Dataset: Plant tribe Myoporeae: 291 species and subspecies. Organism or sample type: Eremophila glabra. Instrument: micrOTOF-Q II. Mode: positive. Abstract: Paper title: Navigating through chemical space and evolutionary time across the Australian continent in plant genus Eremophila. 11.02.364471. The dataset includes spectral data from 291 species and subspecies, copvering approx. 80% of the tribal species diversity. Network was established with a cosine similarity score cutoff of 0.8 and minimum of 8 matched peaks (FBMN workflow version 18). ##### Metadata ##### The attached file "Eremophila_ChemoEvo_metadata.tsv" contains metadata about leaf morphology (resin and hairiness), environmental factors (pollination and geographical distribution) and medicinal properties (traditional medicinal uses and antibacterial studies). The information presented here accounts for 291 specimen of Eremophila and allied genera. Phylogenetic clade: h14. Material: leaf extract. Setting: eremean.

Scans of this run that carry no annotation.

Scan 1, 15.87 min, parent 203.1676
[56.054, 4], [67.052, 22], [69.068, 12], [77.038, 8], [79.054, 24], [81.069, 30], [91.054, 35], [92.055, 5], [93.069, 26], [95.085, 43], [103.051, 5], [105.069, 100], [106.073, 16], [107.085, 20], [109.101, 18], [117.071, 4], [119.084, 50], [121.100, 19], [133.100, 33], [134.107, 4], [135.112, 8], [145.099, 11], [147.115, 69], [148.124, 16], [160.125, 4], [161.131, 13], [175.139, 5], [203.170, 8]

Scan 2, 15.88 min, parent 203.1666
[67.054, 15], [68.053, 5], [69.069, 11], [77.035, 10], [79.055, 13], [81.070, 22], [83.084, 5], [91.053, 52], [92.055, 5], [93.068, 29], [95.085, 36], [105.070, 100], [106.074, 12], [107.086, 19], [109.100, 18], [117.068, 6], [119.084, 67], [120.089, 8], [121.099, 12], [123.116, 6], [131.083, 11], [133.099, 37], [134.105, 6], [135.116, 4], [145.099, 15], [147.116, 63], [148.120, 10], [161.130, 12]

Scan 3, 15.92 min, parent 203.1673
[67.054, 18], [69.069, 13], [77.038, 5], [79.054, 19], [81.069, 23], [91.054, 42], [93.069, 20], [95.086, 24], [105.069, 100], [106.072, 9], [107.085, 17], [109.101, 14], [117.068, 6], [119.085, 54], [120.089, 6], [121.102, 13], [131.085, 8], [133.100, 45], [134.103, 5], [135.116, 3], [145.102, 11], [147.116, 53], [148.120, 9], [159.115, 6], [160.120, 6], [161.131, 17], [162.135, 3], [175.149, 5]

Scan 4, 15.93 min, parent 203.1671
[67.054, 13], [69.070, 9], [77.037, 4], [79.054, 15], [81.069, 26], [91.054, 42], [93.069, 18], [95.085, 22], [103.054, 3], [105.069, 100], [106.073, 8], [107.085, 14], [109.101, 15], [117.068, 5], [119.085, 56], [120.087, 5], [121.100, 7], [131.085, 9], [133.101, 40], [134.106, 5], [135.119, 4], [145.100, 10], [147.116, 50], [148.122, 6], [159.117, 5], [160.124, 4], [161.131, 13], [175.146, 4]

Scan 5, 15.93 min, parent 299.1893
[69.070, 23], [83.084, 13], [133.098, 14], [159.081, 36], [161.058, 21], [161.094, 100], [162.097, 17], [171.079, 12], [173.094, 60], [175.113, 14], [185.101, 18], [187.108, 49], [189.093, 19], [189.124, 13], [197.094, 14], [199.114, 21], [201.129, 44], [210.102, 14], [211.109, 25], [215.141, 38], [225.125, 49], [226.130, 18], [229.174, 15], [239.142, 24], [252.156, 20], [255.171, 18], [271.204, 30], [281.189, 56]

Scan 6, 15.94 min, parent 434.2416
[69.069, 7], [109.099, 7], [159.081, 21], [161.094, 100], [162.100, 14], [173.096, 14], [175.112, 12], [187.076, 18], [187.109, 18], [188.112, 8], [189.089, 22], [189.128, 9], [201.087, 12], [201.126, 12], [211.111, 7], [213.125, 8], [215.142, 25], [225.126, 21], [239.139, 13], [243.136, 33], [252.153, 7], [253.179, 7], [257.194, 11], [271.206, 38], [281.187, 87], [282.194, 16], [299.200, 85], [300.206, 19]

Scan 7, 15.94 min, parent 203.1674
[67.054, 16], [69.069, 9], [77.038, 3], [79.053, 16], [81.069, 24], [91.053, 41], [93.069, 17], [95.085, 22], [105.069, 100], [106.073, 8], [107.085, 18], [109.100, 16], [117.070, 6], [119.085, 52], [120.088, 5], [121.100, 9], [131.084, 9], [132.093, 3], [133.101, 42], [134.104, 5], [135.117, 3], [145.100, 9], [147.116, 53], [148.120, 8], [159.116, 3], [160.124, 4], [161.132, 14], [175.146, 5]

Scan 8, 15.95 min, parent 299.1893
[69.068, 26], [159.079, 55], [161.057, 15], [161.096, 100], [162.100, 14], [171.082, 15], [172.089, 10], [173.095, 58], [174.095, 12], [175.109, 21], [185.091, 12], [187.110, 64], [188.108, 11], [189.089, 11], [197.096, 17], [199.111, 20], [201.125, 60], [210.102, 13], [211.110, 33], [215.142, 36], [225.126, 57], [229.156, 14], [237.160, 12], [239.140, 30], [257.185, 12], [271.205, 25], [281.189, 72], [282.192, 17]

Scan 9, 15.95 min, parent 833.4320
[161.096, 4], [187.075, 6], [189.088, 7], [243.135, 6], [271.206, 4], [281.188, 8], [282.188, 2], [297.182, 19], [298.186, 5], [299.199, 100], [300.201, 18], [485.265, 3], [541.329, 13], [542.330, 5], [569.392, 2], [579.380, 15], [580.382, 7], [597.387, 64], [598.393, 28], [599.399, 5]

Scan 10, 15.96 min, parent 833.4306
[161.096, 3], [187.074, 6], [189.090, 6], [243.138, 6], [271.202, 4], [281.188, 10], [297.183, 20], [298.186, 4], [299.199, 100], [300.201, 19], [485.270, 3], [487.283, 3], [541.328, 13], [542.330, 5], [569.397, 2], [579.381, 17], [580.384, 8], [597.391, 63], [598.394, 29], [599.393, 5]

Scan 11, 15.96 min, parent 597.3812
[161.092, 14], [171.080, 17], [173.095, 8], [175.110, 13], [187.074, 41], [188.078, 7], [201.124, 7], [203.109, 10], [225.125, 8], [229.121, 16], [241.122, 9], [243.138, 10], [297.185, 43], [298.188, 10], [299.200, 11], [313.214, 11], [409.302, 8], [457.274, 31], [458.265, 9], [469.265, 13], [485.266, 11], [487.282, 8], [541.332, 13], [542.334, 8], [569.408, 14], [579.378, 28], [580.370, 11], [597.388, 100]

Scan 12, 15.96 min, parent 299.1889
[69.069, 15], [159.079, 47], [161.059, 11], [161.095, 100], [162.099, 10], [171.077, 21], [172.086, 12], [173.096, 52], [175.111, 14], [185.095, 13], [187.110, 57], [189.092, 21], [197.091, 15], [199.110, 17], [201.126, 41], [210.102, 11], [211.110, 24], [213.124, 15], [215.141, 37], [225.125, 43], [229.156, 16], [239.138, 27], [243.136, 13], [252.149, 12], [255.171, 11], [271.208, 18], [281.187, 72], [282.193, 16]

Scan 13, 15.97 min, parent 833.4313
[161.095, 4], [187.074, 7], [189.090, 7], [229.122, 2], [243.138, 5], [271.203, 4], [281.188, 9], [297.183, 20], [298.185, 4], [299.199, 100], [300.202, 19], [301.208, 2], [313.216, 2], [485.266, 3], [487.279, 2], [541.326, 13], [542.333, 5], [569.393, 3], [579.378, 17], [580.385, 8], [597.390, 60], [598.394, 27], [599.399, 4]

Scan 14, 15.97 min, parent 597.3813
[161.099, 11], [171.079, 23], [175.110, 17], [187.075, 49], [215.141, 8], [229.118, 17], [230.118, 8], [241.118, 16], [243.139, 16], [279.172, 10], [297.184, 54], [298.187, 14], [299.198, 14], [409.304, 9], [431.256, 12], [457.268, 38], [458.289, 10], [469.271, 11], [485.266, 22], [486.268, 10], [487.275, 12], [541.327, 20], [542.350, 8], [569.388, 18], [570.395, 9], [579.374, 42], [580.388, 18], [597.389, 100]

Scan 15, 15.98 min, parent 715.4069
[161.096, 4], [171.079, 8], [187.074, 25], [211.107, 5], [225.125, 4], [241.117, 6], [243.141, 6], [283.191, 4], [297.183, 50], [298.182, 7], [299.198, 15], [409.310, 9], [431.254, 6], [457.265, 9], [485.260, 7], [487.296, 7], [488.275, 5], [523.329, 5], [541.330, 17], [542.336, 11], [569.396, 12], [570.397, 6], [579.380, 34], [580.379, 13], [581.389, 7], [597.391, 100], [598.393, 38], [599.379, 9]

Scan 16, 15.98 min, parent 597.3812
[161.095, 20], [171.080, 20], [173.098, 17], [175.112, 28], [187.074, 100], [188.077, 25], [189.091, 20], [201.088, 19], [229.121, 33], [241.121, 23], [243.137, 33], [297.185, 99], [298.186, 18], [299.201, 28], [311.203, 15], [313.217, 19], [431.258, 20], [457.272, 64], [458.281, 26], [469.273, 30], [485.270, 41], [486.261, 14], [487.278, 21], [541.328, 34], [569.391, 33], [570.402, 18], [579.378, 54], [580.385, 32]

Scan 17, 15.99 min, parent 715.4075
[161.094, 5], [171.078, 11], [187.073, 27], [189.088, 8], [227.134, 6], [229.119, 7], [241.115, 6], [243.137, 8], [279.172, 10], [283.202, 6], [297.184, 66], [298.186, 15], [299.199, 27], [300.208, 10], [325.211, 5], [457.275, 13], [485.273, 9], [486.273, 7], [487.280, 8], [513.321, 5], [541.329, 27], [542.329, 14], [569.392, 13], [579.378, 44], [580.380, 24], [597.392, 100], [598.396, 58], [599.408, 8]

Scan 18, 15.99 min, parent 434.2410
[69.070, 8], [159.078, 26], [161.056, 7], [161.096, 100], [162.099, 11], [171.075, 7], [173.099, 10], [175.116, 8], [187.109, 22], [189.088, 20], [199.115, 7], [201.088, 5], [201.126, 11], [211.112, 9], [215.109, 8], [215.139, 11], [225.128, 21], [229.158, 5], [239.144, 10], [243.138, 18], [244.138, 8], [257.184, 8], [271.200, 36], [272.212, 6], [281.189, 60], [282.196, 11], [299.199, 76], [300.200, 17]

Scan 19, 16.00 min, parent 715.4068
[161.095, 6], [173.093, 4], [187.075, 27], [188.081, 4], [229.123, 4], [241.122, 6], [243.133, 9], [279.171, 5], [297.182, 42], [298.183, 9], [299.196, 19], [313.214, 5], [431.260, 4], [457.269, 8], [458.264, 4], [485.264, 9], [487.284, 5], [523.319, 6], [541.332, 24], [542.335, 13], [569.398, 7], [570.397, 4], [579.380, 36], [579.528, 4], [580.392, 13], [597.388, 100], [598.401, 33], [599.410, 8]

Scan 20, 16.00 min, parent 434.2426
[69.069, 11], [107.084, 5], [109.097, 7], [159.078, 24], [161.095, 100], [162.098, 13], [173.096, 21], [175.108, 8], [185.093, 7], [187.073, 16], [187.110, 31], [189.091, 16], [190.089, 5], [201.124, 14], [213.129, 5], [215.139, 17], [225.126, 22], [239.141, 10], [241.168, 5], [243.136, 27], [252.153, 5], [257.182, 15], [271.202, 39], [272.207, 9], [281.186, 70], [282.190, 27], [299.198, 69], [300.199, 14]

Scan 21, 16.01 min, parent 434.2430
[69.069, 9], [83.084, 5], [109.099, 8], [159.077, 24], [161.095, 100], [162.098, 10], [173.095, 18], [175.110, 7], [187.109, 17], [189.090, 20], [199.108, 5], [201.093, 7], [201.127, 12], [211.109, 4], [213.124, 5], [215.141, 16], [225.131, 14], [229.171, 6], [237.159, 5], [239.144, 8], [243.134, 25], [244.134, 5], [257.186, 5], [271.205, 33], [281.189, 75], [282.191, 15], [299.198, 66], [300.201, 20]

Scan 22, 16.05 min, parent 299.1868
[69.069, 27], [109.100, 12], [159.080, 41], [161.094, 100], [162.097, 13], [171.078, 18], [173.096, 56], [175.110, 11], [185.096, 19], [187.113, 45], [189.090, 26], [199.110, 24], [201.127, 44], [210.102, 12], [211.110, 34], [213.130, 13], [215.143, 29], [225.127, 47], [226.133, 15], [229.156, 17], [237.160, 12], [239.142, 31], [240.144, 12], [243.140, 16], [252.151, 11], [271.207, 18], [281.187, 89], [282.191, 27]

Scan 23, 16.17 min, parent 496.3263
[83.094, 5], [104.105, 63], [105.106, 6], [184.072, 100], [185.073, 7], [304.140, 5]

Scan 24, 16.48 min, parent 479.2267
[69.071, 4], [83.098, 3], [111.116, 8], [147.042, 7], [147.080, 10], [161.095, 9], [175.126, 3], [177.055, 10], [191.069, 100], [191.156, 3], [192.072, 7], [201.103, 3], [203.073, 7], [205.083, 17], [215.135, 4], [217.080, 8], [217.116, 6], [218.117, 3], [219.097, 6], [231.100, 9], [232.106, 3], [245.116, 9], [247.124, 8], [259.124, 6], [297.177, 5], [313.171, 3], [315.193, 12]

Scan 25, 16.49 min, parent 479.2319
[111.115, 4], [145.065, 3], [147.042, 9], [147.080, 7], [148.041, 3], [159.081, 4], [161.092, 4], [175.142, 3], [177.051, 7], [178.075, 3], [191.069, 100], [192.078, 8], [201.124, 5], [203.070, 6], [205.083, 15], [206.088, 6], [211.121, 4], [213.085, 3], [217.090, 3], [227.100, 3], [227.157, 3], [231.106, 9], [245.113, 10], [247.158, 4], [259.129, 3], [297.178, 4], [311.173, 3], [315.187, 4]

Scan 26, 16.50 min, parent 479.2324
[69.068, 11], [71.087, 7], [97.099, 5], [111.118, 9], [145.059, 5], [147.049, 15], [147.078, 11], [161.094, 5], [177.057, 5], [187.124, 5], [189.076, 7], [191.070, 100], [192.076, 12], [203.066, 13], [204.077, 5], [205.080, 20], [206.088, 5], [217.085, 5], [219.092, 7], [231.103, 12], [232.148, 5], [245.118, 8], [247.148, 4], [259.125, 8], [297.183, 6], [297.232, 6], [315.190, 15]

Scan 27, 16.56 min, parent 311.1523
[69.068, 33], [83.012, 79], [83.083, 16], [95.084, 61], [157.065, 82], [171.082, 10], [187.073, 12], [201.093, 39], [209.093, 16], [211.076, 36], [213.090, 11], [215.069, 100], [216.071, 25], [225.091, 32], [227.069, 24], [229.084, 50], [230.085, 13], [237.090, 28], [241.086, 32], [242.090, 12], [243.096, 10], [247.146, 10], [251.138, 36], [255.102, 15], [265.157, 12], [269.113, 13], [293.150, 38], [294.188, 12]

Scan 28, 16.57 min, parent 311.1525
[69.069, 32], [83.012, 94], [83.084, 19], [95.085, 52], [157.065, 65], [158.068, 16], [171.078, 26], [187.074, 15], [201.089, 27], [209.098, 14], [211.074, 34], [213.091, 19], [215.071, 100], [216.073, 28], [217.084, 14], [225.088, 38], [227.070, 17], [227.108, 17], [229.084, 53], [237.093, 22], [241.086, 47], [242.094, 12], [243.100, 14], [251.139, 35], [255.100, 21], [265.157, 24], [269.116, 15], [293.153, 40]

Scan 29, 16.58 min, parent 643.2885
[315.086, 35], [316.084, 11], [333.142, 100], [334.148, 17], [351.140, 5], [446.251, 5]

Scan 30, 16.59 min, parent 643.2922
[229.118, 7], [243.163, 6], [297.234, 7], [299.205, 9], [315.089, 20], [316.093, 8], [333.143, 100], [334.148, 24], [340.765, 6], [351.156, 5], [583.444, 5]

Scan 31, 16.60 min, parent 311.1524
[69.070, 43], [83.013, 65], [83.085, 22], [95.085, 56], [157.064, 50], [171.079, 19], [187.078, 14], [201.090, 30], [209.094, 12], [211.073, 33], [213.091, 16], [215.069, 100], [216.074, 13], [217.082, 12], [225.089, 33], [227.066, 26], [228.080, 10], [229.083, 39], [237.090, 18], [241.080, 48], [242.089, 11], [243.100, 17], [247.148, 9], [251.135, 33], [255.101, 22], [265.153, 13], [269.112, 16], [293.151, 31]

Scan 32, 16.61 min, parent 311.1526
[69.070, 26], [83.013, 57], [83.083, 9], [95.083, 56], [157.064, 63], [171.080, 17], [187.075, 12], [195.082, 9], [201.089, 20], [211.074, 43], [213.089, 19], [215.069, 100], [216.073, 21], [223.114, 16], [225.090, 22], [227.070, 18], [227.104, 15], [229.084, 31], [237.089, 14], [241.083, 44], [242.095, 11], [250.131, 12], [251.139, 24], [255.099, 27], [265.154, 15], [269.147, 8], [293.152, 27], [294.157, 13]

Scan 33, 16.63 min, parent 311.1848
[69.070, 13], [83.012, 46], [83.087, 11], [95.085, 42], [111.075, 13], [157.065, 58], [171.078, 17], [187.075, 9], [188.070, 9], [201.090, 33], [209.093, 10], [211.081, 17], [213.086, 14], [215.070, 100], [216.078, 17], [223.109, 9], [225.092, 22], [228.078, 8], [229.084, 37], [237.088, 17], [241.085, 39], [241.113, 32], [243.095, 19], [251.143, 17], [255.100, 16], [265.158, 12], [269.121, 9], [293.150, 22]

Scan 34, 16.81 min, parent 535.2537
[95.079, 5], [147.112, 5], [203.176, 12], [315.086, 100], [316.085, 29], [316.148, 6]

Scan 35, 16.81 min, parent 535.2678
[203.173, 10], [315.084, 100], [315.259, 4], [316.091, 15], [317.100, 4]

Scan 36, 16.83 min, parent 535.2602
[203.178, 12], [315.083, 100], [316.092, 14], [317.104, 5]

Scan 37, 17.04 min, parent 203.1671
[65.037, 8], [67.053, 47], [69.071, 16], [77.038, 18], [79.052, 32], [81.068, 36], [91.054, 61], [93.068, 33], [94.071, 6], [95.084, 55], [96.084, 7], [103.053, 5], [105.069, 100], [106.073, 11], [107.085, 41], [108.085, 11], [109.103, 27], [110.100, 8], [117.072, 6], [119.084, 72], [121.102, 25], [133.102, 30], [135.113, 13], [145.099, 6], [147.117, 50], [148.120, 9], [161.130, 32], [175.142, 5]

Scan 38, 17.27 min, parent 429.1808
[109.106, 6], [201.088, 12], [212.081, 6], [215.068, 7], [215.101, 9], [227.105, 17], [229.085, 100], [229.159, 7], [230.090, 21], [241.120, 8], [242.110, 6], [255.101, 16], [256.114, 6], [311.157, 6]

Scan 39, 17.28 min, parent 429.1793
[81.083, 5], [109.100, 7], [201.091, 7], [209.090, 6], [213.084, 4], [215.066, 4], [227.103, 14], [229.085, 100], [230.087, 15], [237.127, 4], [243.098, 8], [255.099, 19], [256.108, 4], [282.157, 5], [283.130, 4], [293.160, 4], [294.162, 4], [299.215, 5], [311.164, 5], [360.960, 4]

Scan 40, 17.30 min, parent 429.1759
[81.068, 14], [107.077, 5], [201.087, 7], [223.108, 5], [227.104, 11], [227.208, 5], [229.082, 100], [230.086, 18], [237.090, 6], [243.108, 8], [255.096, 17], [265.154, 10], [294.161, 5], [311.168, 7], [312.174, 7]

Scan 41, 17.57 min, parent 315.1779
[67.053, 14], [81.071, 9], [109.101, 100], [110.105, 7], [158.083, 5], [161.094, 8], [187.065, 5], [189.091, 7], [197.095, 5], [207.105, 17], [297.179, 9]

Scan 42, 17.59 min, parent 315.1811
[67.056, 13], [81.069, 14], [109.100, 100], [110.103, 6], [141.078, 4], [159.078, 6], [159.117, 5], [189.088, 5], [207.096, 28], [231.094, 6], [231.146, 5], [239.101, 5]

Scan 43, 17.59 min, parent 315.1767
[67.053, 17], [68.055, 6], [69.070, 5], [71.047, 5], [81.068, 7], [83.087, 5], [109.101, 100], [110.102, 9], [119.085, 5], [144.073, 8], [147.083, 7], [161.096, 5], [171.083, 6], [187.069, 11], [189.085, 11], [207.101, 16], [231.105, 11], [238.118, 5], [245.117, 5], [259.114, 5], [299.173, 4]

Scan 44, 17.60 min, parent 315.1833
[67.053, 20], [69.065, 4], [81.068, 13], [83.082, 6], [109.100, 100], [110.103, 12], [127.116, 4], [135.125, 5], [159.082, 6], [159.118, 5], [189.088, 6], [191.085, 5], [207.103, 20], [208.104, 5], [227.125, 4], [231.097, 14], [245.112, 9]

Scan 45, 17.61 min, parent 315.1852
[67.054, 18], [69.068, 7], [81.068, 11], [109.101, 100], [110.108, 8], [128.064, 4], [161.093, 8], [174.068, 5], [187.067, 4], [189.091, 4], [191.098, 6], [207.099, 16], [208.098, 4], [213.086, 5], [231.102, 14], [245.115, 9], [315.187, 16]

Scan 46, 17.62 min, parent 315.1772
[67.054, 14], [79.058, 4], [81.069, 9], [109.100, 100], [110.102, 11], [143.082, 3], [161.092, 4], [189.088, 5], [191.062, 3], [207.095, 16], [231.102, 5], [245.123, 7]

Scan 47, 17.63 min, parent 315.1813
[67.054, 14], [69.069, 3], [79.053, 3], [81.069, 5], [105.068, 4], [107.083, 5], [109.100, 100], [110.106, 10], [143.087, 4], [147.083, 3], [159.075, 4], [161.090, 3], [175.078, 6], [189.090, 7], [200.160, 5], [203.116, 4], [207.100, 21], [217.106, 5], [227.169, 3], [229.122, 4], [231.109, 5], [245.114, 13], [259.127, 4], [259.161, 5], [269.257, 5]

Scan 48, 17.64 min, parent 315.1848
[67.055, 21], [81.069, 5], [107.086, 3], [109.100, 100], [110.103, 7], [189.090, 10], [191.083, 3], [192.106, 4], [207.099, 22], [208.102, 4], [213.087, 3], [231.090, 4], [231.138, 3], [232.089, 3], [245.113, 5]

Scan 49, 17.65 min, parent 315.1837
[67.053, 19], [81.066, 4], [81.083, 3], [107.086, 2], [109.100, 100], [110.104, 11], [159.086, 2], [161.094, 4], [173.084, 3], [189.087, 10], [191.063, 2], [201.120, 3], [207.100, 18], [208.096, 4], [229.115, 5], [230.187, 2], [231.095, 13], [232.101, 2], [233.121, 2], [245.125, 4], [259.132, 4], [295.157, 2], [297.203, 3]

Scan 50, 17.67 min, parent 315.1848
[65.036, 4], [67.053, 17], [79.052, 4], [81.070, 9], [82.070, 2], [83.086, 2], [109.100, 100], [110.104, 10], [161.093, 6], [189.090, 9], [191.067, 3], [207.101, 17], [208.103, 4], [213.090, 3], [229.118, 4], [231.103, 6], [245.114, 7]

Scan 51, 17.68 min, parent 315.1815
[67.054, 18], [69.073, 3], [79.053, 2], [81.069, 5], [109.101, 100], [110.104, 14], [161.091, 4], [189.093, 4], [207.101, 14], [213.127, 2], [231.100, 5], [245.119, 4]
